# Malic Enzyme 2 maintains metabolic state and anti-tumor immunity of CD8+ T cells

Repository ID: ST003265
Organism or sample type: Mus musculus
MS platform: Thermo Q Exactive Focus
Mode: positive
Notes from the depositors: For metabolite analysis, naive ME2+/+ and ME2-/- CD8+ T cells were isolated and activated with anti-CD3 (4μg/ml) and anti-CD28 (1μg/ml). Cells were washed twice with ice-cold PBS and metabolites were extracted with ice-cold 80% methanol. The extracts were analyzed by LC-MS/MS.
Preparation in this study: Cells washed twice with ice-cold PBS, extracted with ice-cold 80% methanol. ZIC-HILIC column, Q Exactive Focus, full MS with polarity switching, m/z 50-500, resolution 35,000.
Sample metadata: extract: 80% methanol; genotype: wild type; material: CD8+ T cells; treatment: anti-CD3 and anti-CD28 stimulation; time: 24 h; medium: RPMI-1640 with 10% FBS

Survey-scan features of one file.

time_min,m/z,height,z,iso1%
2.37,680.480,3.6e6,1,47
2.39,663.454,1.5e7,1,45
2.39,536.165,3.3e6,1,38
2.40,637.305,2.8e6,1,38
2.42,391.284,1.0e8,1,27
2.42,149.023,3.3e7,1,8
2.42,413.266,2.6e7,1,25
2.42,803.543,8.9e6,1,50
2.42,425.377,7.1e6,1,31
2.42,460.415,6.9e6,1,32
2.42,798.587,5.5e6,1,49
2.42,429.240,5.4e6,1,23
2.42,104.107,2.7e6,-,-
2.42,449.337,2.6e6,1,33
2.46,279.159,4.4e6,1,17
2.48,144.982,5.7e6,1,5
2.48,338.341,3.9e6,1,29
2.48,198.185,2.6e6,-,-
2.49,485.289,1.5e8,1,31
2.49,502.316,9.8e7,1,31
2.49,507.271,3.6e7,1,31
2.49,226.180,1.6e7,1,15
2.49,228.196,1.6e7,1,13
2.49,543.343,1.3e7,1,32
2.49,523.245,1.1e7,1,32
2.49,337.201,9.4e6,1,20
2.49,244.190,8.0e6,1,16
2.49,209.153,7.7e6,1,12
2.49,133.101,5.7e6,1,10
2.49,173.132,4.5e6,1,13
2.49,530.347,4.3e6,1,36
2.49,189.112,4.0e6,1,11
2.49,191.143,3.8e6,1,12
2.49,208.169,3.0e6,1,14
2.49,149.096,2.7e6,1,11
2.51,986.598,1.3e7,1,68
2.51,991.553,3.8e6,1,60
2.54,376.259,4.8e7,1,22
2.54,393.286,2.4e7,1,23
2.58,400.305,8.9e6,1,26
2.60,444.332,2.7e7,1,28
2.60,149.023,5.5e6,-,-
2.60,916.520,3.6e6,1,62
2.60,427.305,3.1e6,1,29
2.62,415.211,1.3e8,1,27
2.62,432.238,5.7e7,1,26
2.62,437.193,1.9e7,1,26
2.62,473.264,9.0e6,1,34
2.62,281.138,6.7e6,1,15
2.62,453.167,6.1e6,1,26
2.62,846.442,5.3e6,1,57
2.62,135.080,4.0e6,1,9
2.62,460.269,3.8e6,1,30
2.63,488.358,4.1e7,1,28
2.63,119.086,7.5e6,1,14
2.63,471.331,2.9e6,1,28
2.65,272.258,2.9e6,1,24
2.68,532.384,5.3e7,1,32
2.68,515.357,2.5e6,1,23
2.69,228.196,1.5e7,1,14
2.69,130.159,2.4e6,1,12
2.71,576.410,6.4e7,1,33
2.71,133.101,2.7e6,-,-
2.74,620.437,5.5e7,1,38
2.77,664.463,4.9e7,1,37
2.77,316.321,7.3e6,1,23
2.81,708.489,3.8e7,1,41
2.81,288.290,2.2e7,1,17
2.92,355.063,3.7e6,-,-
2.93,160.043,1.7e7,1,6
2.93,144.982,3.0e6,-,-
2.93,846.442,2.5e6,1,51
2.95,335.106,3.0e7,1,17
2.95,176.070,1.6e7,1,11
2.95,357.088,8.7e6,1,16
2.95,710.495,4.1e6,-,-
2.96,752.515,3.2e7,1,42
2.96,796.541,2.5e7,1,43
2.96,464.283,3.8e6,-,-
2.98,840.568,1.6e7,1,46
2.98,884.594,9.5e6,1,46
2.98,451.314,7.8e6,2,50
2.99,473.327,1.2e7,2,46
2.99,495.340,1.0e7,2,42
2.99,356.352,9.5e6,1,18
2.99,928.620,6.2e6,1,42
3.01,330.337,2.5e7,1,21
3.01,309.127,2.2e7,1,17
3.01,517.353,5.6e6,2,49
3.01,358.368,5.5e6,1,25
3.01,766.539,4.0e6,1,53
3.01,764.522,3.7e6,1,55
3.01,748.527,3.0e6,1,42
3.01,539.366,3.0e6,2,58
3.01,724.528,3.0e6,1,34
3.01,740.523,2.9e6,1,49
3.01,561.379,2.8e6,2,49
3.02,782.569,2.6e8,1,52
3.02,808.585,1.4e8,1,53
3.02,302.305,9.3e7,1,19
3.02,806.569,6.7e7,1,50
3.02,810.601,6.6e7,1,50
3.02,288.290,4.3e7,1,18
3.02,834.601,3.7e7,1,52
3.02,780.554,3.4e7,1,48
3.02,832.585,3.3e7,1,58
3.02,858.600,3.0e7,1,52
3.02,754.538,1.7e7,1,40
3.02,794.605,1.7e7,1,39
3.02,830.569,1.6e7,1,50
3.02,768.590,1.6e7,1,48
3.02,756.554,1.5e7,1,45
3.02,316.321,1.2e7,1,16
3.02,730.538,1.1e7,1,50
3.02,856.585,9.5e6,1,57
3.02,768.555,8.2e6,1,48
3.02,792.590,7.5e6,1,48
3.02,886.632,7.2e6,1,54
3.02,89.843,6.8e6,-,-
3.02,87.064,6.7e6,-,-
3.02,794.571,5.4e6,1,41
3.02,854.569,4.8e6,1,58
3.02,796.586,4.4e6,1,60
3.02,766.574,3.8e6,1,43
3.02,818.606,3.8e6,1,54
3.02,882.600,3.5e6,1,52
3.02,184.073,3.4e6,-,-
3.02,89.954,3.4e6,-,-
3.02,89.619,3.2e6,-,-
3.02,746.570,3.2e6,1,45
3.02,90.067,3.2e6,-,-
3.02,712.527,3.1e6,1,40
3.02,346.331,2.9e6,1,22
3.02,792.554,2.6e6,1,49
3.02,744.555,2.5e6,1,38
3.02,778.538,2.5e6,1,72
3.02,740.558,2.5e6,1,46
3.02,744.590,2.4e6,1,38
3.04,274.274,2.3e8,1,16
3.04,758.569,6.5e7,1,47
3.04,732.554,4.2e7,1,47
3.04,760.586,3.3e7,1,48
3.04,290.269,2.0e7,1,17
3.04,706.538,9.8e6,1,37
3.04,318.300,9.4e6,1,17
3.04,804.552,7.7e6,1,53
3.04,704.522,6.6e6,1,42
3.04,84.285,3.2e6,-,-
3.04,282.279,2.5e6,-,-
3.05,524.371,3.5e7,1,30
3.05,400.342,1.6e7,1,28
3.05,482.324,1.1e7,1,22
3.05,522.355,1.1e7,1,27
3.05,701.559,5.1e6,1,47
3.05,703.575,4.4e6,1,39
3.05,426.357,4.4e6,1,38
3.05,454.292,3.8e6,1,17
3.05,438.297,3.5e6,1,23
3.05,544.338,2.4e6,-,-
3.05,428.373,2.4e6,-,-
3.07,496.340,2.7e7,1,25
3.07,246.243,1.5e7,1,15
3.07,546.354,2.6e6,-,-
3.08,382.441,1.1e7,1,24
3.08,262.237,2.6e6,1,15
3.10,543.343,5.0e6,1,30
3.12,332.331,5.4e6,1,25
3.15,304.300,2.7e7,1,24
3.19,473.264,8.1e6,1,30
3.19,437.193,3.8e6,1,26
3.24,274.274,2.1e7,1,17
3.24,290.269,2.4e6,1,18
3.38,230.248,4.7e6,1,15
3.42,335.106,2.7e6,1,19
3.48,309.127,4.0e6,1,16
3.54,338.342,2.8e6,1,25
3.56,335.106,3.2e6,1,17
4.63,832.585,2.4e6,1,56
4.68,834.601,4.2e6,1,58
4.69,808.585,1.5e7,1,50
4.69,794.606,2.6e6,1,54
4.69,836.617,2.5e6,1,55
4.72,806.569,5.6e6,1,51
4.75,810.601,1.5e7,1,50
4.77,782.570,3.6e7,1,49
4.77,768.590,3.0e6,1,47
4.77,780.554,2.6e6,1,52
4.84,784.584,9.0e6,1,47
4.91,786.601,4.0e6,1,51
4.95,758.570,1.1e7,1,47
5.00,760.585,8.6e6,1,45
5.03,732.554,6.8e6,1,44
6.09,304.300,3.5e6,1,22
7.36,714.065,2.9e6,-,-
7.46,717.061,5.2e6,-,-
7.57,713.067,1.2e7,-,-
7.57,711.070,9.7e6,1,28
7.57,715.064,9.6e6,-,-
7.66,709.073,4.6e6,-,-
7.88,550.387,2.7e6,1,32
